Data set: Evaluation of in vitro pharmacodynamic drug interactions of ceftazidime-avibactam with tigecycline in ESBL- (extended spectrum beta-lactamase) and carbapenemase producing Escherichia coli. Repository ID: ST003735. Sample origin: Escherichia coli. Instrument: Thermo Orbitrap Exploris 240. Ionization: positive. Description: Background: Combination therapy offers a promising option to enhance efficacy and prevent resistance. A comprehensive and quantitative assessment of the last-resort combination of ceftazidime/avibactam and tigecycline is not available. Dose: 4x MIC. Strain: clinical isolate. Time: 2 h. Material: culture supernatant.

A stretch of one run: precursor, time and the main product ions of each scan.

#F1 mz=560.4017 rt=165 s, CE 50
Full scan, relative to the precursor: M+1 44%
strong (>30%): 70.0652 228.4177
medium (5-30%): 72.9162 84.8183 86.7930 97.2273 194.9597

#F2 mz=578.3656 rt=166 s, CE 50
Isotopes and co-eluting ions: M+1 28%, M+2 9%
strong (>30%): 70.0652 86.0964 344.7287 454.3366

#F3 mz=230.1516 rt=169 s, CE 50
strong (>30%): 70.0650 71.0683
weak (<5%): 72.0806 86.0963 87.0998 116.0710 117.0742

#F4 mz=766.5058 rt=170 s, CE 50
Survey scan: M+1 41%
strong (>30%): 111.0459 171.8199 292.0517 371.8501

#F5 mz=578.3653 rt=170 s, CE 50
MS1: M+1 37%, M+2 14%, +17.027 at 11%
strong (>30%): 70.0653 86.0963 164.8992 269.1828 432.3258

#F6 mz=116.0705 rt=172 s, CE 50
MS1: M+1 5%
strong (>30%): 70.0651
medium (5-30%): 116.0705

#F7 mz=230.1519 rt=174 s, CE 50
strong (>30%): 70.0650 71.0683
weak (<5%): 72.0806 86.0964 87.0998 116.0710

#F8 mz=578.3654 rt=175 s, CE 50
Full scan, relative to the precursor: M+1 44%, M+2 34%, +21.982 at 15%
strong (>30%): 70.0650 86.0968 107.0781 148.1523 186.8990 445.3042

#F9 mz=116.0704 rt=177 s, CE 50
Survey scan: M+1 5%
strong (>30%): 70.0650
medium (5-30%): 116.0705

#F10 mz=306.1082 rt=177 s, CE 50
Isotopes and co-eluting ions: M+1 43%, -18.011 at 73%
strong (>30%): 228.4173
medium (5-30%): 91.0541 91.2132 146.0599 169.1082 190.2780

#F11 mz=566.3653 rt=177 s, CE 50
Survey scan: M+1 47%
strong (>30%): 228.4127
medium (5-30%): 67.0736 67.4885 70.1107 131.3865 134.0736 267.4835

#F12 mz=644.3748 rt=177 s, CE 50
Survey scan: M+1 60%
strong (>30%): 70.0651 110.0713 192.2472 251.1499 428.0105 525.7399

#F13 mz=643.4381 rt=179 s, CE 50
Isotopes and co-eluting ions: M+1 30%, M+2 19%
strong (>30%): 70.0650
medium (5-30%): 86.0961 183.1494 565.7007

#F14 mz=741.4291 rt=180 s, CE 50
strong (>30%): 108.1325 110.0709 229.1558 591.0830

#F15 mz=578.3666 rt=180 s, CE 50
strong (>30%): 70.0652
medium (5-30%): 87.0705 136.1436 195.8483 351.4327 434.3833 479.7392

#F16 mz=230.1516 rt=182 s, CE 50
strong (>30%): 70.0650 71.0683
weak (<5%): 72.0805 86.0963 87.0999 116.0705

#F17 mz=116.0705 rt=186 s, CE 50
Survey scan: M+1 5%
strong (>30%): 70.0650
medium (5-30%): 116.0705

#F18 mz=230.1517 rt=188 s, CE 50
strong (>30%): 70.0650 71.0683
weak (<5%): 72.0806 86.0963 87.0999 116.0707 117.0744

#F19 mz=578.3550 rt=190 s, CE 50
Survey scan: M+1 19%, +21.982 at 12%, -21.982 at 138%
strong (>30%): 70.0650 175.8320 294.2315 368.7977

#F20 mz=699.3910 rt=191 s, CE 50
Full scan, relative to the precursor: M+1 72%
strong (>30%): 86.0967 116.0707 229.1555
medium (5-30%): 388.4772

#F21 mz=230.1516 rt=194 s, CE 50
strong (>30%): 70.0650 71.0683
weak (<5%): 72.0807 86.0963 87.0992 116.0703 117.0740

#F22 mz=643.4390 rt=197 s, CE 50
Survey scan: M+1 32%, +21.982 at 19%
strong (>30%): 70.0651 86.0966 116.0702 303.1266 422.6934 438.2910

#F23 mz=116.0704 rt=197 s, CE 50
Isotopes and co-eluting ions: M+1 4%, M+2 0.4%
strong (>30%): 70.0650
medium (5-30%): 116.0705

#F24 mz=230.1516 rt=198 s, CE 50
strong (>30%): 70.0650 71.0683
weak (<5%): 72.0805 86.0963 87.0997 116.0708

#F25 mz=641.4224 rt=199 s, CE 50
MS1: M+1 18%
strong (>30%): 70.0649
medium (5-30%): 113.7264 113.7633 133.8017 224.6026 228.4056 228.4310 230.4504

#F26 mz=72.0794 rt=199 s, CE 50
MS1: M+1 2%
strong (>30%): 55.0541 72.0807
medium (5-30%): 57.0572
weak (<5%): 53.0385

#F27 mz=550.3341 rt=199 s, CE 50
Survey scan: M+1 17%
strong (>30%): 228.4175
medium (5-30%): 67.2980 104.4217 107.3178 219.6078 251.6227 294.4952 331.6317 464.3592

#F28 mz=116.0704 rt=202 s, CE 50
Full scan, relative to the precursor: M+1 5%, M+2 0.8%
strong (>30%): 70.0650
medium (5-30%): 116.0705

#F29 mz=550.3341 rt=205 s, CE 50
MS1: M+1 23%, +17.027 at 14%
strong (>30%): 228.4260
medium (5-30%): 122.2011 228.3949 276.6454 292.1823

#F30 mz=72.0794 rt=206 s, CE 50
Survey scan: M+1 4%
strong (>30%): 55.0541 72.0807
medium (5-30%): 57.0572
weak (<5%): 42.0336 44.0494 53.0386
